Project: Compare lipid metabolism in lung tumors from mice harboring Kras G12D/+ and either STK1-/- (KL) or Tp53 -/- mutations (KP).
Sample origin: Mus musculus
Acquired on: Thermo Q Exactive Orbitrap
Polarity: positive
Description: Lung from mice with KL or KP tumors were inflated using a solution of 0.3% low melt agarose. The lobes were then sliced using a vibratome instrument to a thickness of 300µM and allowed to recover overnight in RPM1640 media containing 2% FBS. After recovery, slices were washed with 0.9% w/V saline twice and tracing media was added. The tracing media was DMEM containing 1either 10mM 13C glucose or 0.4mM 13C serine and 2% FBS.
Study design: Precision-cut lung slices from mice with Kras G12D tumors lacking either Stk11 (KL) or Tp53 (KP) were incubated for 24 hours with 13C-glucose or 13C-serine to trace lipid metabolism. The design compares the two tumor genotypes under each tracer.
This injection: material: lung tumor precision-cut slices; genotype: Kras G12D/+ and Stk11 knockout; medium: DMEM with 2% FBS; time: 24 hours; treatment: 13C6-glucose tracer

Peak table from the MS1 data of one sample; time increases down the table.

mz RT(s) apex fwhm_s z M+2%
700.577 713 2.3e6 4 - -
698.570 713 1.9e6 3 - -
770.609 714 9.6e6 7 - -
768.603 714 7.2e6 6 - -
777.634 714 6.4e6 7 - -
1551.168 714 5.2e6 5 1 -
1527.169 714 3.9e6 4 1 -
1480.075 714 2.6e6 4 1 -
777.565 714 2.1e6 10 - -
734.511 714 1.4e6 7 - -
1505.080 714 1.2e6 3 - -
623.503 714 1.1e6 6 - -
767.599 715 6.2e6 7 - -
769.606 715 1.1e7 8 - -
778.573 715 2.4e6 9 - -
778.636 715 2.0e6 6 - -
1430.060 715 1.7e6 6 - -
767.578 716 7.6e6 6 - -
752.563 716 3.0e6 6 - -
749.553 716 2.4e6 6 - -
1383.099 716 1.8e6 5 - -
1461.154 716 1.8e6 7 - -
1483.048 716 5.6e6 5 1 34
599.503 716 4.8e6 7 - -
753.566 716 3.8e6 8 - -
751.560 716 2.9e6 4 - -
1412.105 716 2.4e6 5 1 -
1504.038 716 2.0e6 6 1 -
1530.090 716 1.7e6 3 - -
816.590 716 1.6e6 7 - -
824.581 716 1.6e6 4 - -
1462.027 716 1.4e6 3 1 101
1406.060 716 1.4e6 8 1 -
748.548 716 1.2e6 4 - -
842.627 717 9.3e6 5 1 14
835.595 717 9.1e6 6 1 -
1474.084 717 8.9e6 5 1 54
1384.111 717 7.7e6 4 1 50
1432.077 717 4.4e6 6 1 52
1472.066 717 3.6e6 7 1 -
1433.040 717 2.3e6 4 - -
845.637 717 1.6e6 6 - -
602.514 717 1.4e6 3 - -
709.616 717 1.4e6 6 - -
1511.128 717 1.4e6 6 1 -
702.593 717 9.5e6 5 1 88
1424.106 717 9.1e6 6 1 -
1456.037 717 7.5e6 5 1 55
700.587 717 7.4e6 5 1 -
1480.037 717 7.2e6 5 1 53
772.528 717 3.9e6 7 1 -
706.607 717 3.6e6 6 1 -
1408.074 717 2.9e6 4 1 -
1462.160 717 2.0e6 4 1 71
1382.097 717 1.9e6 5 - -
750.557 717 1.8e6 8 - -
1398.090 717 1.8e6 7 1 -
1435.048 717 1.7e6 4 - -
882.601 717 1.6e6 4 1 -
714.565 717 1.5e6 9 - -
1485.158 717 1.3e6 3 - -
754.574 718 9.2e6 5 1 31
1549.099 718 6.9e6 11 - -
698.580 718 5.8e6 6 1 -
710.512 718 4.2e6 5 1 -
757.580 718 3.0e6 6 - -
600.507 718 2.6e6 5 - -
714.541 718 2.2e6 5 - -
764.558 718 2.2e6 5 - -
1487.088 718 2.1e6 5 - -
727.559 718 2.0e6 5 - -
1573.102 718 2.0e6 8 - -
1462.084 718 1.9e6 6 - -
762.505 718 1.9e6 5 - -
1411.090 718 1.7e6 8 - -
712.558 718 1.6e6 7 - -
749.611 718 1.6e6 5 - -
1640.165 718 1.6e6 3 1 -
757.607 718 1.2e6 6 - -
793.592 718 5.2e6 5 1 -
1438.123 718 5.1e6 4 1 47
730.573 718 3.5e6 6 - -
705.605 718 3.4e6 5 - -
731.574 718 3.1e6 5 - -
730.539 718 2.8e6 9 1 -
742.589 718 1.2e6 5 - -
648.496 719 1.1e7 6 1 -
1528.126 719 6.8e6 5 1 -
1507.140 719 5.1e6 5 - -
575.504 719 4.9e6 6 1 -
728.562 719 2.3e6 7 - -
738.506 719 1.7e6 5 - -
748.606 719 1.4e6 3 - -
781.621 719 1.4e6 8 - -
754.596 719 1.3e6 7 - -
708.613 719 1.2e6 6 - -
793.548 719 1.1e7 5 1 16
742.574 719 7.1e6 6 1 -
1548.099 719 6.9e6 5 - -
1616.161 719 6.9e6 5 1 77
698.512 719 4.1e6 7 1 -
800.580 719 4.0e6 6 1 -
1448.066 719 2.8e6 6 1 43
729.567 719 2.6e6 6 - -
1486.083 719 2.4e6 5 - -
1432.036 719 1.8e6 4 - -
846.755 719 1.4e6 6 - -
841.578 719 1.4e6 7 - -
824.639 719 1.3e6 4 - -
770.570 719 1.2e6 10 - -
1554.145 720 6.7e6 5 1 51
1498.124 720 6.6e6 6 1 -
821.629 720 2.2e6 4 1 -
928.833 720 1.7e6 4 - -
522.597 720 1.7e6 6 - -
825.642 720 1.6e6 4 - -
1530.054 720 1.5e6 3 1 -
1436.103 720 1.4e6 3 1 -
715.569 720 1.4e6 8 - -
1599.118 720 1.3e6 3 - -
763.627 720 1.3e6 4 - -
1441.134 720 1.1e6 4 - -
1530.146 721 9.9e6 4 1 48
1408.112 721 4.1e6 5 1 -
650.512 721 4.0e6 4 1 -
1572.173 721 3.5e6 7 1 -
1574.113 721 2.6e6 4 1 98
830.567 721 2.6e6 5 1 -
1506.051 721 2.1e6 6 1 -
1572.098 721 1.8e6 12 - -
700.528 721 1.3e6 4 - -
678.507 721 1.3e6 7 - -
1477.138 721 1.1e7 10 - -
750.582 721 8.3e6 6 - -
1462.123 721 5.5e6 4 1 -
1551.112 721 4.9e6 7 1 82
712.529 721 2.5e6 5 1 -
1509.066 721 2.5e6 5 1 46
861.611 721 2.3e6 5 - -
812.544 721 2.1e6 7 1 -
896.771 721 1.7e6 7 1 -
858.601 722 4.7e6 6 1 27
1432.113 722 3.3e6 4 1 -
625.519 722 2.0e6 4 - -
1512.099 722 1.9e6 4 1 -
824.771 722 1.9e6 5 - -
868.643 722 1.8e6 5 - -
738.541 722 1.6e6 4 - -
714.619 722 7.0e6 5 1 -
1456.077 722 2.3e6 7 1 -
900.802 722 2.0e6 5 1 -
1532.068 722 1.9e6 3 1 76
821.742 722 1.6e6 7 - -
788.520 722 1.4e6 3 - -
1440.042 722 1.4e6 6 - -
788.544 722 1.2e6 6 - -
751.546 722 1.2e6 4 - -
1476.134 723 1.4e7 10 - -
796.585 723 1.3e7 4 1 13
870.755 723 9.8e6 6 1 24
1478.144 723 4.2e6 6 - -
1410.124 723 3.3e6 5 1 -
780.591 723 2.6e6 4 1 -
799.595 723 2.3e6 5 - -
823.595 723 2.0e6 3 - -
920.771 723 1.7e6 5 1 -
1508.058 723 1.7e6 10 - -
724.597 723 1.3e6 4 - -
1415.033 723 1.2e6 3 1 -
601.519 723 1.2e6 4 - -
772.585 723 1.3e7 4 1 12
789.602 723 1.3e7 6 - -
745.549 723 9.4e6 4 - -
1458.090 723 4.6e6 4 1 83
704.523 723 4.5e6 4 1 -
740.556 723 4.2e6 2 1 -
1549.143 723 4.0e6 2 1 -
1484.103 723 3.9e6 3 - -
837.611 723 3.7e6 5 1 -
704.560 723 3.5e6 4 1 -
1522.120 723 3.3e6 3 1 -
1506.168 723 2.3e6 3 - -
1536.135 723 2.3e6 3 1 -
801.643 723 2.2e6 2 - -
730.616 723 1.9e6 3 - -
1598.151 723 1.9e6 3 - -
906.791 723 1.4e6 5 - -
728.610 723 1.3e6 6 - -
729.614 723 1.2e6 7 - -
834.601 724 1.4e7 4 - -
820.585 724 1.3e7 4 1 18
1508.141 724 1.2e7 3 1 40
1574.153 724 5.7e6 3 1 58
1581.147 724 2.8e6 2 1 -
1483.140 724 2.4e6 5 - -
1392.079 724 2.0e6 3 - -
775.596 724 1.7e6 4 - -
807.637 724 1.6e6 2 - -
1480.130 724 6.5e6 3 1 -
1426.117 724 4.4e6 11 1 -
768.590 724 3.7e6 7 - -
1429.130 724 1.7e6 2 - -
538.519 725 1.4e7 5 1 -
1466.117 725 1.3e7 4 1 -
1408.074 725 8.2e6 4 1 52
756.551 725 7.9e6 5 1 -
1465.175 725 7.0e6 3 1 70
1476.098 725 5.6e6 3 1 -
1463.173 725 3.7e6 3 1 -
1440.100 725 3.1e6 5 1 41
706.575 725 3.1e6 3 1 -
1460.162 725 1.6e6 3 - -
767.680 725 6.7e6 9 1 -
1462.171 725 1.9e6 3 - -
1498.151 725 1.8e6 4 - -
1540.185 725 1.1e6 3 - -
756.643 726 1.1e7 9 - -
1502.244 727 6.3e6 5 1 50
1508.265 727 1.6e6 6 1 103
758.650 728 1.4e7 9 - -
768.579 728 8.7e6 4 - -
1505.255 728 2.1e6 5 1 92
1533.153 728 1.8e6 4 - -
766.676 729 5.1e6 9 - -
1490.114 729 1.8e6 3 - -
1496.051 729 4.5e6 4 1 -
1515.191 729 2.0e6 6 - -
1540.200 729 1.4e6 2 1 97
799.595 729 1.2e6 3 - -
607.509 729 1.2e6 5 - -
676.529 730 4.1e6 7 1 -
1514.096 730 2.7e6 3 1 -
1438.122 730 2.6e6 5 1 -
717.563 730 2.4e6 11 - -
794.627 730 2.7e6 5 - -
1426.084 730 2.3e6 3 1 -
1558.157 730 2.1e6 3 1 -
797.637 730 1.5e6 5 - -
704.559 731 8.4e6 4 1 -
773.588 731 4.0e6 4 - -
1429.094 731 1.6e6 4 1 -
769.687 731 1.4e6 9 - -
1419.053 731 1.1e6 2 - -
1472.050 732 1.4e7 4 1 85
692.522 732 1.1e7 4 1 7
695.532 732 4.4e6 5 - -
816.590 732 3.8e6 5 1 -
1550.152 732 2.9e6 7 1 -
1491.104 732 2.5e6 3 - -
1510.161 732 2.4e6 6 1 -
1516.204 732 1.8e6 9 1 -
747.573 732 1.6e6 8 - -
775.595 732 1.6e6 4 - -
836.608 732 1.4e6 4 1 -
705.590 732 1.2e6 4 - -
1584.174 732 1.1e6 4 1 -
1560.172 732 4.1e6 5 1 49
1534.156 732 3.7e6 3 1 -
584.512 732 2.8e6 5 - -
1480.074 732 1.5e6 4 1 -
1493.117 733 9.7e6 4 - -
753.553 733 8.9e6 7 1 18
757.623 733 4.6e6 6 1 -
669.334 733 3.0e6 5 - -
754.538 733 3.0e6 4 1 -
746.510 733 2.2e6 4 - -
1514.185 733 1.9e6 13 - -
1552.168 733 1.0e7 7 1 -
1536.172 733 1.0e7 4 1 48
1434.090 733 4.1e6 5 - -
1499.068 733 3.0e6 7 - -
1523.247 733 1.9e6 3 - -
1515.220 733 1.8e6 7 - -
1508.107 734 8.9e6 6 1 -
583.509 734 4.5e6 6 - -
783.662 734 1.2e6 5 - -
1424.048 734 5.1e6 5 1 67
1512.175 734 3.6e6 9 1 -
1466.156 734 2.8e6 5 1 -
1518.225 734 2.2e6 4 1 -
553.568 734 1.7e6 5 - -
770.617 735 5.1e6 5 - -
1539.229 735 3.7e6 5 1 53
1435.094 735 2.9e6 5 - -
780.651 735 2.9e6 7 - -
1500.172 735 8.6e6 6 1 -
1534.121 735 4.3e6 6 1 -
785.668 735 2.0e6 6 - -
786.672 735 1.7e6 5 - -
1514.217 735 1.6e6 7 - -
571.579 735 1.4e6 7 - -
771.621 736 1.2e7 6 - -
1451.065 736 1.0e7 8 1 43
819.610 736 1.0e7 7 - -
1533.204 736 4.8e6 4 1 -
1579.187 736 4.0e6 7 - -
1542.234 736 1.2e6 4 1 84
1517.222 736 1.1e6 4 - -
1463.115 736 6.4e6 9 1 -
781.655 736 2.1e6 6 - -
1566.148 736 1.7e6 9 - -
1492.134 737 5.2e6 5 - -
1442.060 737 3.9e6 6 1 -
789.682 737 2.4e6 5 - -
747.600 737 2.3e6 5 - -
787.675 737 1.8e6 6 - -
772.625 737 9.5e6 7 - -
779.648 737 8.8e6 8 - -
778.645 737 7.7e6 6 - -
767.607 737 4.9e6 9 - -
791.690 737 2.5e6 5 - -
822.601 737 1.6e6 14 - -
1478.117 738 5.8e6 5 1 91
524.467 738 5.6e6 6 - -
1514.138 738 3.9e6 10 - -
1578.185 738 3.6e6 10 - -
577.519 738 3.2e6 8 1 -
559.504 738 3.1e6 6 - -
705.553 738 1.9e6 4 - -
1436.107 738 1.7e6 5 1 -
1429.082 738 1.6e6 4 - -
1420.072 738 1.2e6 4 - -
1476.078 738 6.9e6 7 1 -
945.774 738 6.6e6 10 - -
1493.137 738 4.7e6 5 - -
730.576 738 3.6e6 6 - -
731.581 738 3.4e6 5 - -
1454.083 738 2.2e6 7 - -
1465.125 738 2.2e6 7 - -
1563.193 738 1.7e6 6 - -
522.525 738 1.6e6 5 - -
1466.059 738 1.5e6 6 1 -
1554.184 739 1.3e7 5 1 51
1508.165 739 1.2e7 5 1 41
1483.151 739 4.4e6 6 1 46
1468.075 739 3.6e6 4 1 -
1500.080 739 3.0e6 7 1 -
1559.198 739 1.9e6 4 - -
1455.113 739 1.8e6 4 - -
790.685 739 1.2e6 7 - -
1588.202 739 1.2e6 5 - -
783.573 739 1.1e7 15 - -
1512.130 739 8.2e6 10 1 -
745.607 739 6.2e6 7 - -
556.494 739 3.5e6 6 1 -
552.575 739 2.6e6 4 1 -
554.582 739 1.6e6 5 - -
580.494 739 1.5e6 3 - -
609.524 739 1.5e6 7 - -
788.678 739 1.4e6 7 - -
759.623 739 1.3e6 6 - -
806.569 740 1.1e7 15 - -
521.457 740 8.7e6 6 1 -
1515.147 740 2.7e6 7 - -
762.661 740 2.5e6 6 - -
525.470 740 2.5e6 5 - -
1478.085 740 2.0e6 5 - -
1471.090 740 2.0e6 7 1 84
1584.137 740 2.0e6 5 1 -
764.522 740 1.6e6 9 - -
1567.151 740 1.4e6 10 - -
1482.145 740 5.1e6 6 - -
707.542 740 4.8e6 7 1 38
740.522 740 3.9e6 8 - -
1557.196 740 3.8e6 6 - -
1628.200 740 3.1e6 4 1 60
946.778 740 2.5e6 13 - -
688.528 740 2.2e6 6 - -
1542.187 740 1.8e6 3 - -
772.525 740 1.6e6 8 - -
778.565 740 1.4e6 7 - -
1564.208 740 1.3e6 4 1 -
756.613 740 1.2e6 7 - -
1498.118 740 1.2e6 4 1 -
820.738 740 1.2e6 6 - -
732.590 741 1.3e7 6 1 -
812.655 741 1.1e7 7 1 19
944.770 741 1.0e7 13 - -
714.619 741 8.3e6 9 1 18
744.603 741 4.7e6 4 - -
1558.122 741 3.2e6 5 1 -
1581.205 741 2.9e6 6 - -
1602.187 741 2.5e6 3 1 -
790.559 741 2.2e6 7 1 -
616.493 741 1.9e6 4 - -
1584.180 741 1.4e6 7 - -
704.578 741 1.4e6 7 - -
550.569 741 1.3e6 4 - -
1568.163 741 1.1e7 5 1 -
1668.196 741 3.9e6 3 1 80
1561.140 741 3.8e6 4 1 -
1551.195 741 2.4e6 7 - -
856.582 741 2.3e6 3 - -
1539.151 741 2.2e6 7 1 -
828.612 741 1.6e6 4 - -
683.535 741 1.5e6 4 - -
896.771 741 1.5e6 5 - -
611.540 741 1.5e6 3 - -
851.657 741 1.2e6 3 - -
633.519 742 1.1e7 4 1 14
